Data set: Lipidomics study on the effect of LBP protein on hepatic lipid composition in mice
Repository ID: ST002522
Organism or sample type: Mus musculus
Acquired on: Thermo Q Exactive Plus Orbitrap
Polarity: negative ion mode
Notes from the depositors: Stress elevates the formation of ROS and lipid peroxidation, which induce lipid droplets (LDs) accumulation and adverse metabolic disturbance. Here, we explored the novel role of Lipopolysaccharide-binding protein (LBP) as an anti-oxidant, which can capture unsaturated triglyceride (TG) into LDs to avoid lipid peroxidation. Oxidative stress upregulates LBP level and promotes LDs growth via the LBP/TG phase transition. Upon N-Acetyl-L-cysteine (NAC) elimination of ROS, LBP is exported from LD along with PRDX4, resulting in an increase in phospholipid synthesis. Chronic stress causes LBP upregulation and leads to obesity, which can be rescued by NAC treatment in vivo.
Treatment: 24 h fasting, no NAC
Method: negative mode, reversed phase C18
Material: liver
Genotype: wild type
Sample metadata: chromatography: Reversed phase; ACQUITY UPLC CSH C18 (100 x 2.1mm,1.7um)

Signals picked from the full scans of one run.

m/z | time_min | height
686.3314 | 1.54 | 4.5e5
341.1791 | 1.54 | 3.7e5
653.3018 | 1.54 | 1.9e5
1155.6646 | 1.56 | 9.1e5
395.1529 | 1.56 | 6.5e5
283.1914 | 1.56 | 3.1e5
293.2121 | 1.58 | 8.7e5
524.4964 | 1.58 | 2.9e5
768.3480 | 1.60 | 8.5e5
552.2732 | 1.60 | 3.4e5
662.3324 | 1.60 | 2.7e5
676.3120 | 1.63 | 4.6e5
524.0600 | 1.63 | 3.2e5
339.1998 | 1.65 | 9.1e5
267.1964 | 1.65 | 7.7e5
301.2237 | 1.65 | 7.4e5
345.2434 | 1.65 | 3.7e5
600.2040 | 1.67 | 8.5e5
609.3236 | 1.67 | 5.4e5
996.6155 | 1.67 | 5.0e5
301.2189 | 1.67 | 4.7e5
416.2922 | 1.67 | 3.5e5
320.2310 | 1.69 | 4.2e5
571.2889 | 1.72 | 6.9e5
744.3484 | 1.72 | 5.9e5
355.1949 | 1.72 | 5.6e5
528.2730 | 1.72 | 5.4e5
297.2434 | 1.72 | 5.1e5
1046.6236 | 1.72 | 3.4e5
576.2034 | 1.72 | 3.2e5
995.6118 | 1.74 | 7.4e5
720.3477 | 1.74 | 3.4e5
569.2706 | 1.76 | 3.6e5
390.2649 | 1.78 | 3.8e5
414.2654 | 1.78 | 3.3e5
658.3346 | 1.78 | 2.8e5
340.2491 | 1.78 | 1.8e5
544.2661 | 1.81 | 7.0e5
535.3048 | 1.81 | 3.1e5
243.1963 | 1.81 | 2.9e5
597.3056 | 1.81 | 2.2e5
552.3309 | 1.83 | 5.2e5
438.2624 | 1.83 | 3.8e5
428.2812 | 1.83 | 1.7e5
593.2705 | 1.83 | 1.4e5
341.2120 | 1.83 | 1.3e5
700.3056 | 1.83 | 1.0e5
235.9258 | 1.83 | 8.4e4
489.2779 | 1.85 | 7.4e5
398.2001 | 1.85 | 2.1e5
221.1543 | 1.85 | 5.8e4
473.2824 | 1.87 | 4.6e5
289.0675 | 1.87 | 1.3e5
347.2596 | 1.87 | 1.2e5
384.2545 | 1.90 | 5.4e5
654.2317 | 1.90 | 2.0e5
348.2543 | 1.90 | 1.9e5
206.9722 | 1.90 | 1.3e5
223.1335 | 1.90 | 6.8e4
464.2784 | 1.92 | 5.3e5
971.6117 | 1.92 | 3.0e5
310.2386 | 1.92 | 2.2e5
676.3079 | 1.92 | 2.0e5
423.2522 | 1.92 | 1.9e5
561.3291 | 1.92 | 1.6e5
432.2572 | 1.92 | 1.3e5
997.6268 | 1.92 | 1.3e5
391.2255 | 1.92 | 1.0e5
539.2498 | 1.94 | 9.7e5
616.3632 | 1.94 | 7.5e5
269.2121 | 1.94 | 6.7e5
431.2651 | 1.94 | 4.3e5
1059.6640 | 1.94 | 4.1e5
369.3121 | 1.94 | 4.0e5
1104.6542 | 1.94 | 3.1e5
392.2919 | 1.94 | 2.9e5
460.2828 | 1.94 | 2.7e5
404.2809 | 1.94 | 2.7e5
624.3523 | 1.94 | 2.1e5
383.3278 | 1.94 | 1.6e5
692.6208 | 1.94 | 1.4e5
402.2685 | 1.94 | 1.2e5
670.2898 | 1.96 | 4.9e5
540.5624 | 1.96 | 4.6e5
624.2933 | 1.96 | 2.8e5
418.3078 | 1.99 | 2.6e5
487.2906 | 1.99 | 2.6e5
614.3330 | 1.99 | 2.3e5
446.0877 | 1.99 | 2.3e5
1530.9931 | 2.01 | 7.5e5
380.2808 | 2.01 | 7.1e5
360.2546 | 2.01 | 5.0e5
1103.6502 | 2.01 | 4.4e5
540.1090 | 2.01 | 3.3e5
395.3279 | 2.01 | 3.3e5
1557.0094 | 2.01 | 2.9e5
532.2993 | 2.01 | 1.3e5
442.2963 | 2.03 | 1.0e6
654.3079 | 2.03 | 3.0e5
409.3442 | 2.03 | 1.7e5
216.0071 | 2.03 | 1.3e5
1442.9408 | 2.05 | 5.1e5
536.2982 | 2.05 | 2.0e5
408.2574 | 2.05 | 1.9e5
378.1508 | 2.05 | 1.7e5
398.2696 | 2.07 | 6.3e5
1015.5982 | 2.07 | 3.3e5
395.1532 | 2.07 | 2.0e5
696.3471 | 2.09 | 6.9e5
345.2430 | 2.09 | 5.8e5
457.2807 | 2.09 | 4.5e5
303.2328 | 2.09 | 2.1e5
574.3939 | 2.12 | 3.5e5
1469.9590 | 2.12 | 2.2e5
593.2079 | 2.12 | 2.1e5
536.2403 | 2.12 | 1.9e5
301.2247 | 2.14 | 5.1e5
281.2485 | 2.14 | 4.9e5
604.3128 | 2.14 | 3.0e5
927.5463 | 2.14 | 2.4e5
582.2367 | 2.14 | 2.1e5
1426.9156 | 2.14 | 2.1e5
374.2696 | 2.16 | 6.6e5
999.6427 | 2.16 | 3.1e5
390.2682 | 2.16 | 3.1e5
722.3639 | 2.16 | 2.7e5
634.3339 | 2.16 | 2.4e5
420.1243 | 2.16 | 2.1e5
592.3623 | 2.18 | 9.3e5
458.2731 | 2.18 | 7.7e5
375.1267 | 2.18 | 7.3e5
578.2209 | 2.18 | 4.7e5
489.2783 | 2.18 | 3.4e5
485.3381 | 2.18 | 3.3e5
953.5619 | 2.18 | 2.7e5
1041.6150 | 2.18 | 1.6e5
213.1129 | 2.18 | 1.1e5
384.2571 | 2.21 | 2.9e5
501.1940 | 2.21 | 2.9e5
795.2747 | 2.23 | 9.4e5
957.5960 | 2.23 | 7.0e5
478.3346 | 2.23 | 6.2e5
979.5785 | 2.23 | 1.7e5
437.2471 | 2.23 | 1.5e5
588.2536 | 2.23 | 1.5e5
282.2516 | 2.23 | 1.3e5
275.2015 | 2.23 | 7.5e4
319.2276 | 2.25 | 8.1e5
705.4910 | 2.25 | 3.7e5
608.2535 | 2.25 | 2.6e5
524.3354 | 2.25 | 2.6e5
568.3265 | 2.25 | 1.1e5
211.1335 | 2.25 | 7.9e4
496.3037 | 2.25 | 6.8e4
477.1947 | 2.28 | 1.2e5
664.4206 | 2.28 | 7.8e4
443.3009 | 2.28 | 7.7e4
467.1960 | 2.28 | 7.6e4
368.2804 | 2.30 | 7.9e5
296.2311 | 2.30 | 7.4e5
655.4219 | 2.30 | 4.2e5
321.2434 | 2.30 | 1.8e5
653.4069 | 2.30 | 1.0e5
656.3206 | 2.30 | 6.0e4
434.2733 | 2.32 | 8.3e5
526.3514 | 2.32 | 5.9e5
425.1424 | 2.32 | 2.6e5
681.4919 | 2.32 | 2.4e5
701.4277 | 2.32 | 2.3e5
361.1326 | 2.32 | 2.3e5
325.1110 | 2.32 | 1.1e5
508.3036 | 2.32 | 1.1e5
363.2156 | 2.32 | 9.3e4
680.4945 | 2.32 | 8.0e4
326.2208 | 2.32 | 7.1e4
418.2965 | 2.35 | 7.7e5
657.4919 | 2.35 | 6.9e5
356.2806 | 2.35 | 4.4e5
451.2867 | 2.35 | 4.0e5
656.4955 | 2.35 | 1.8e5
427.2671 | 2.35 | 1.5e5
494.3257 | 2.35 | 1.5e5
424.2857 | 2.35 | 1.4e5
739.5342 | 2.35 | 1.1e5
691.3986 | 2.35 | 1.1e5
676.3066 | 2.35 | 9.2e4
426.2713 | 2.35 | 7.0e4
682.2570 | 2.35 | 6.9e4
488.1643 | 2.35 | 6.6e4
498.1927 | 2.37 | 2.6e5
380.1295 | 2.37 | 1.5e5
450.2911 | 2.37 | 1.2e5
469.1901 | 2.37 | 8.3e4
414.3014 | 2.37 | 8.3e4
469.2387 | 2.37 | 7.7e4
596.3577 | 2.37 | 6.5e4
325.2172 | 2.39 | 2.3e5
537.3271 | 2.39 | 1.6e5
806.4649 | 2.39 | 1.4e5
389.2462 | 2.39 | 1.1e5
349.1322 | 2.39 | 8.3e4
552.3673 | 2.41 | 4.7e5
396.1246 | 2.41 | 2.3e5
399.2752 | 2.41 | 1.8e5
504.2721 | 2.41 | 1.7e5
251.2014 | 2.41 | 1.2e5
450.1932 | 2.41 | 9.4e4
897.4990 | 2.41 | 8.5e4
451.2000 | 2.41 | 8.1e4
765.5476 | 2.41 | 7.2e4
531.1498 | 2.41 | 6.5e4
545.2713 | 2.41 | 5.7e4
783.5211 | 2.44 | 4.9e5
426.3016 | 2.44 | 3.2e5
580.3627 | 2.44 | 1.9e5
633.4913 | 2.44 | 1.8e5
652.3444 | 2.44 | 1.7e5
754.4121 | 2.44 | 1.6e5
460.2895 | 2.44 | 1.6e5
772.4590 | 2.44 | 1.1e5
339.2152 | 2.44 | 1.1e5
782.5251 | 2.44 | 9.9e4
437.2715 | 2.44 | 7.7e4
362.1543 | 2.44 | 6.8e4
510.1978 | 2.44 | 6.8e4
479.2644 | 2.44 | 6.4e4
413.2726 | 2.44 | 5.7e4
714.5369 | 2.46 | 3.2e5
364.2856 | 2.46 | 2.5e5
534.2815 | 2.46 | 2.1e5
488.1494 | 2.46 | 1.4e5
390.3014 | 2.46 | 1.4e5
800.5117 | 2.46 | 1.3e5
438.2994 | 2.46 | 1.0e5
563.3433 | 2.46 | 8.6e4
508.2133 | 2.46 | 6.3e4
229.1442 | 2.46 | 6.0e4
444.3120 | 2.48 | 6.5e5
474.3013 | 2.48 | 5.3e5
382.2963 | 2.48 | 3.9e5
399.1480 | 2.48 | 3.4e5
417.1373 | 2.48 | 2.2e5
430.1451 | 2.48 | 1.9e5
369.2047 | 2.48 | 1.7e5
686.3645 | 2.48 | 1.3e5
380.2420 | 2.48 | 1.2e5
461.2734 | 2.48 | 1.1e5
449.1479 | 2.48 | 9.8e4
602.2701 | 2.48 | 8.0e4
603.3548 | 2.48 | 6.6e4
388.2859 | 2.48 | 6.1e4
597.3587 | 2.48 | 5.9e4
446.1401 | 2.50 | 7.8e5
702.3596 | 2.50 | 5.1e5
694.4304 | 2.50 | 1.7e5
464.3151 | 2.55 | 9.6e4
495.3143 | 2.55 | 8.2e4
659.5072 | 2.57 | 1.7e5
475.3049 | 2.57 | 1.7e5
678.3599 | 2.59 | 5.7e5
489.3091 | 2.59 | 3.2e5
492.3096 | 2.59 | 3.1e5
662.3652 | 2.59 | 1.9e5
347.2590 | 2.59 | 1.5e5
446.9058 | 2.59 | 1.1e5
352.1710 | 2.59 | 9.7e4
316.9477 | 2.59 | 9.7e4
479.2803 | 2.59 | 6.4e4
397.1682 | 2.59 | 5.8e4
611.3735 | 2.62 | 4.6e5
400.2860 | 2.62 | 2.7e5
378.9183 | 2.62 | 1.9e5
514.3861 | 2.62 | 1.9e5
242.9433 | 2.62 | 1.8e5
487.3671 | 2.62 | 1.8e5
304.9139 | 2.62 | 1.4e5
310.9310 | 2.62 | 1.2e5
440.8891 | 2.62 | 9.3e4
445.1300 | 2.62 | 8.3e4
372.9014 | 2.62 | 6.8e4
394.8914 | 2.62 | 6.4e4
556.3776 | 2.62 | 6.4e4
508.8758 | 2.62 | 5.9e4
375.1480 | 2.64 | 3.9e5
402.3014 | 2.64 | 3.6e5
365.2308 | 2.64 | 2.3e5
396.1157 | 2.64 | 1.7e5
248.9605 | 2.64 | 1.0e5
235.9258 | 2.64 | 9.5e4
412.1112 | 2.64 | 8.3e4
532.1382 | 2.64 | 6.3e4
361.1638 | 2.64 | 6.3e4
497.3960 | 2.66 | 7.6e5
638.3648 | 2.66 | 7.0e5
406.1452 | 2.66 | 3.7e5
406.2574 | 2.66 | 1.2e5
403.2813 | 2.66 | 1.1e5
488.3147 | 2.66 | 1.1e5
420.1970 | 2.66 | 9.5e4
459.2961 | 2.66 | 9.5e4
489.1733 | 2.66 | 7.9e4
472.3641 | 2.66 | 7.5e4
455.0976 | 2.66 | 7.1e4
256.9549 | 2.66 | 6.9e4
464.1505 | 2.69 | 3.3e5
393.1376 | 2.69 | 2.5e5
716.2939 | 2.69 | 1.1e5
446.2885 | 2.69 | 1.0e5
345.2047 | 2.69 | 9.2e4
399.2543 | 2.69 | 8.2e4
328.2762 | 2.69 | 8.1e4
518.2887 | 2.69 | 6.4e4
652.3648 | 2.69 | 6.4e4
642.3627 | 2.71 | 3.6e5
394.2575 | 2.71 | 3.5e5
558.3336 | 2.71 | 2.7e5
339.2327 | 2.71 | 2.6e5
461.3121 | 2.71 | 2.1e5
834.2959 | 2.71 | 9.9e4
221.1544 | 2.71 | 9.2e4
223.1336 | 2.71 | 7.6e4
1063.6978 | 2.71 | 7.1e4
704.3755 | 2.73 | 5.3e5
485.3275 | 2.73 | 3.2e5
698.3202 | 2.73 | 3.1e5
766.3083 | 2.73 | 2.0e5
339.2153 | 2.73 | 1.2e5
720.3105 | 2.73 | 1.2e5
694.6346 | 2.73 | 9.3e4
440.3169 | 2.75 | 8.9e5
585.3585 | 2.75 | 6.8e5
1159.7137 | 2.75 | 3.7e5
682.3408 | 2.75 | 1.6e5
568.1198 | 2.75 | 1.4e5
1227.6995 | 2.75 | 1.4e5
463.2076 | 2.75 | 1.1e5
460.2887 | 2.75 | 9.6e4
277.1228 | 2.75 | 9.5e4
680.3404 | 2.75 | 9.4e4
497.3311 | 2.75 | 8.7e4
840.3124 | 2.75 | 8.6e4
704.3373 | 2.77 | 6.0e5
475.1634 | 2.77 | 3.8e5
323.2591 | 2.77 | 2.9e5
539.3528 | 2.77 | 2.8e5
677.4569 | 2.77 | 2.4e5
494.2890 | 2.77 | 2.0e5
772.3249 | 2.77 | 1.9e5
477.1586 | 2.77 | 1.8e5
1615.0870 | 2.77 | 1.1e5
518.1601 | 2.77 | 1.0e5
285.2070 | 2.77 | 8.3e4
456.1614 | 2.80 | 3.9e5
283.2431 | 2.80 | 2.4e5
476.3173 | 2.80 | 2.2e5
752.3963 | 2.80 | 2.1e5
373.2384 | 2.80 | 1.9e5
457.1906 | 2.80 | 1.9e5
652.3246 | 2.80 | 1.8e5
510.3468 | 2.80 | 1.5e5
560.3311 | 2.80 | 1.0e5
1071.6616 | 2.82 | 4.1e5
419.3013 | 2.82 | 3.3e5
448.1298 | 2.82 | 1.1e5
594.3782 | 2.84 | 8.9e5
366.3011 | 2.84 | 8.7e5
443.1535 | 2.84 | 5.5e5
446.1325 | 2.84 | 4.2e5
499.1145 | 2.84 | 1.8e5
463.2886 | 2.84 | 1.5e5
339.2538 | 2.84 | 1.3e5
507.1154 | 2.84 | 1.0e5
480.3414 | 2.87 | 1.0e6
867.5907 | 2.87 | 3.7e5
505.1136 | 2.87 | 3.0e5
907.6186 | 2.87 | 2.3e5
938.5450 | 2.87 | 1.5e5
250.9513 | 2.87 | 1.2e5
445.2399 | 2.87 | 1.0e5
299.9192 | 2.87 | 8.9e4
425.1639 | 2.89 | 9.4e5
327.1267 | 2.89 | 3.3e5
565.2882 | 2.89 | 3.3e5
462.1275 | 2.89 | 3.3e5
502.1135 | 2.89 | 2.6e5
504.1151 | 2.89 | 2.1e5
503.1126 | 2.89 | 1.7e5
1484.9893 | 2.89 | 1.7e5
501.1130 | 2.89 | 1.5e5
309.2070 | 2.89 | 1.1e5
285.2435 | 2.89 | 9.3e4
610.2685 | 2.91 | 6.1e5
632.3437 | 2.91 | 4.4e5
579.2274 | 2.91 | 3.9e5
1442.9431 | 2.91 | 2.2e5
1464.9230 | 2.91 | 2.1e5
975.6430 | 2.91 | 1.9e5
481.1201 | 2.91 | 1.7e5
628.2405 | 2.91 | 1.5e5
538.2684 | 2.91 | 1.2e5
